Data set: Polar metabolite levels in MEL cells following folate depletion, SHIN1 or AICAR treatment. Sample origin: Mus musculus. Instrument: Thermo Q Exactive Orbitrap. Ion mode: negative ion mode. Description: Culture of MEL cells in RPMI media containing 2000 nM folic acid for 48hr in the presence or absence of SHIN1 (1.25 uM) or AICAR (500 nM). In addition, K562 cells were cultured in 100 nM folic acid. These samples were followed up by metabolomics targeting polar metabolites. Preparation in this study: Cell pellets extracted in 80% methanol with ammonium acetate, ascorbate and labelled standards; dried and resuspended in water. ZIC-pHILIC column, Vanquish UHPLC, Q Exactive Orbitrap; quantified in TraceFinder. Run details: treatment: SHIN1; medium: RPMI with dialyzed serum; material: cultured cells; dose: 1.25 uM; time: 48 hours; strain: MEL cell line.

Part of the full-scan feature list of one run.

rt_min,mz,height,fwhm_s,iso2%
8.04,381.079,8.5e4,16,-
8.04,364.052,7.9e4,9,-
8.07,286.025,9.6e5,11,-
8.07,334.058,7.5e5,14,-
8.07,293.032,7.4e5,23,-
8.07,209.030,4.7e5,25,-
8.07,350.054,3.3e5,16,-
8.07,331.011,3.0e5,11,-
8.07,165.019,2.7e5,55,-
8.07,386.017,2.6e5,11,-
8.07,333.062,2.6e5,11,-
8.07,263.040,2.0e5,23,-
8.07,292.035,1.9e5,18,-
8.07,179.019,1.9e5,21,-
8.07,372.038,1.7e5,9,-
8.07,103.999,1.6e5,50,-
8.07,381.031,1.5e5,14,-
8.07,364.999,1.5e5,9,-
8.07,372.026,1.5e5,11,-
8.07,324.046,1.1e5,14,-
8.07,260.017,1.1e5,11,-
8.07,98.025,1.0e5,23,-
8.07,308.079,1.0e5,9,-
8.07,274.019,1.0e5,9,-
8.07,127.998,1.0e5,16,-
8.07,139.999,8.9e4,16,-
8.07,250.093,8.2e4,11,-
8.07,283.012,7.2e4,14,-
8.07,320.991,6.8e4,9,-
8.11,189.004,8.9e5,14,-
8.11,218.030,7.4e5,21,-
8.11,160.025,6.3e5,18,-
8.11,373.021,5.6e5,11,-
8.11,361.021,5.3e5,11,-
8.11,130.998,5.1e5,27,-
8.11,254.697,4.1e5,9,-
8.11,250.986,3.9e5,11,-
8.11,388.981,3.9e5,9,-
8.11,808.120,3.8e5,14,-
8.11,207.014,3.1e5,14,-
8.11,386.034,2.9e5,11,-
8.11,142.014,2.8e5,32,-
8.11,372.970,2.7e5,14,-
8.11,362.053,2.5e5,9,-
8.11,84.009,2.5e5,37,-
8.11,343.011,2.4e5,9,-
8.11,391.032,2.3e5,14,-
8.11,102.019,2.2e5,30,-
8.11,352.069,2.1e5,11,-
8.11,172.995,2.0e5,9,-
8.11,104.035,2.0e5,25,-
8.11,115.999,1.8e5,14,-
8.11,352.057,1.7e5,11,-
8.11,186.988,1.7e5,9,-
8.11,158.993,1.6e5,21,-
8.11,390.048,1.6e5,14,-
8.11,349.057,1.6e5,14,-
8.11,433.043,1.6e5,18,-
8.11,118.014,1.5e5,18,-
8.11,457.023,1.4e5,9,-
8.11,361.058,1.3e5,21,-
8.11,376.032,1.1e5,11,-
8.11,363.056,1.1e5,16,-
8.11,243.062,1.1e5,9,-
8.11,116.007,1.0e5,18,-
8.11,126.019,9.2e4,21,-
8.11,158.046,6.6e4,14,-
8.15,369.007,9.5e5,14,-
8.15,344.030,9.2e5,9,-
8.15,353.053,7.0e5,16,-
8.15,348.037,6.6e5,14,16
8.15,259.093,6.6e5,11,-
8.15,172.998,6.2e5,11,-
8.15,85.029,5.0e5,32,-
8.15,321.027,3.7e5,14,-
8.15,346.058,3.6e5,11,-
8.15,173.069,3.5e5,11,-
8.15,428.979,3.5e5,14,-
8.15,158.009,3.5e5,14,-
8.15,289.037,3.2e5,14,-
8.15,111.020,3.2e5,14,-
8.15,281.050,3.2e5,14,-
8.15,161.026,3.1e5,11,-
8.15,276.040,2.8e5,14,-
8.15,363.037,2.8e5,11,-
8.15,231.014,2.7e5,18,-
8.15,188.020,2.5e5,11,-
8.15,238.007,2.3e5,14,-
8.15,83.014,2.2e5,11,-
8.15,289.056,2.1e5,14,-
8.15,132.030,2.1e5,16,-
8.15,353.036,2.1e5,9,-
8.15,450.999,1.9e5,9,-
8.15,360.057,1.7e5,16,-
8.15,349.022,1.5e5,16,-
8.15,203.031,1.4e5,11,-
8.15,381.048,1.1e5,9,-
8.19,164.980,9.1e5,14,-
8.19,334.046,8.7e5,11,-
8.19,399.937,6.5e5,11,-
